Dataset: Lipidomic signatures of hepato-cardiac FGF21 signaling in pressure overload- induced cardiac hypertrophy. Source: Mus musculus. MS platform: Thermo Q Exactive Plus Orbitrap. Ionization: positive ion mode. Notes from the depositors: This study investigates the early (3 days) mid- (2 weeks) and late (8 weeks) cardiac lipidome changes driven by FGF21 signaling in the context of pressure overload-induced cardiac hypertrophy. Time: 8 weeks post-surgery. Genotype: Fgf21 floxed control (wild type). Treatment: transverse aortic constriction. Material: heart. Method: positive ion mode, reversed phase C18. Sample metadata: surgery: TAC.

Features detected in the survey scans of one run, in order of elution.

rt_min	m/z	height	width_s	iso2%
17.45	305.2450	6.2e5	12	-
17.51	313.2121	6.9e5	91	-
17.51	270.1813	6.7e5	27	-
17.57	202.1077	7.6e5	21	-
17.57	270.1966	6.8e5	18	-
17.60	300.2070	7.9e5	117	-
17.60	272.1757	6.4e5	43	-
17.72	236.2121	7.7e5	130	-
17.72	308.1969	6.7e5	57	-
17.75	284.2122	7.5e5	27	-
17.75	348.2951	7.1e5	55	-
17.78	284.1969	6.9e5	69	-
17.83	209.1762	6.9e5	44	-
17.83	305.2449	6.6e5	18	-
17.86	236.1397	8.0e5	78	-
17.86	702.6237	7.0e5	21	-
17.92	295.2492	6.5e5	30	-
17.95	170.1371	8.7e5	180	-
17.98	293.1859	9.9e5	315	-
17.98	183.1573	6.8e5	14	-
18.01	224.1837	9.1e5	23	-
18.01	242.1500	8.1e5	23	-
18.01	313.2122	7.6e5	30	-
18.01	307.2379	6.3e5	18	-
18.04	213.1235	9.2e5	361	-
18.04	238.1994	8.0e5	57	-
18.04	272.1758	6.9e5	62	-
18.07	158.1370	7.4e5	21	-
18.07	270.1813	7.1e5	23	-
18.07	228.1344	6.8e5	62	-
18.10	168.1215	7.8e5	50	-
18.10	152.1265	6.3e5	32	-
18.16	305.2449	7.6e5	43	-
18.16	280.2382	7.2e5	35	-
18.19	193.1612	6.7e5	23	-
18.28	617.4673	9.9e5	270	-
18.28	160.0970	8.0e5	59	-
18.31	281.2223	9.5e5	374	-
18.34	331.2605	6.2e5	13	-
18.36	310.2125	7.3e5	12	-
18.36	335.2917	6.4e5	21	-
18.45	529.3680	8.5e5	29	-
18.45	183.1573	7.9e5	30	-
18.48	571.4148	1.0e6	223	-
18.48	202.1076	7.6e5	29	-
18.48	558.4029	6.9e5	29	-
18.48	291.1704	6.9e5	22	-
18.51	188.1647	8.6e5	132	-
18.51	187.1232	8.1e5	121	-
18.54	189.1025	6.9e5	21	-
18.58	280.2212	7.6e5	78	-
18.58	168.1215	7.5e5	21	-
18.58	178.1076	7.3e5	20	-
18.58	159.1211	7.1e5	27	-
18.61	237.1236	9.5e5	192	-
18.63	178.0865	8.0e5	67	-
18.63	284.2122	7.1e5	41	-
18.66	253.2103	1.0e6	324	-
18.66	330.2652	7.4e5	11	-
18.66	159.1129	7.2e5	28	-
18.66	305.2223	6.6e5	21	-
18.69	208.1698	9.8e5	212	-
18.72	238.1074	1.0e6	326	-
18.72	259.1654	8.0e5	108	-
18.78	295.2491	6.9e5	11	-
18.81	178.1592	1.0e6	587	-
18.81	338.3417	8.9e5	50	-
18.81	702.6234	8.1e5	12	-
18.84	183.1213	9.1e5	337	-
18.87	193.0974	9.2e5	165	-
18.87	154.1422	8.7e5	180	-
18.87	213.1680	8.5e5	241	-
18.87	396.3322	7.6e5	99	-
18.90	155.1545	8.7e5	153	-
18.90	313.2121	8.4e5	36	-
18.90	160.0970	7.6e5	9	-
18.93	310.2239	1.0e6	204	-
18.93	163.0868	9.1e5	51	-
18.96	242.1500	1.0e6	32	-
18.96	257.1496	9.7e5	14	-
18.99	305.1972	1.0e6	16	-
18.99	256.1656	9.7e5	41	-
18.99	170.1653	9.5e5	208	-
19.04	208.1527	9.6e5	264	-
19.46	285.2365	4.0e5	32	-
19.56	267.2292	3.7e5	15	-
19.59	228.1345	4.1e5	9	-
19.62	236.1838	3.9e5	17	-
19.68	256.1909	3.5e5	17	-
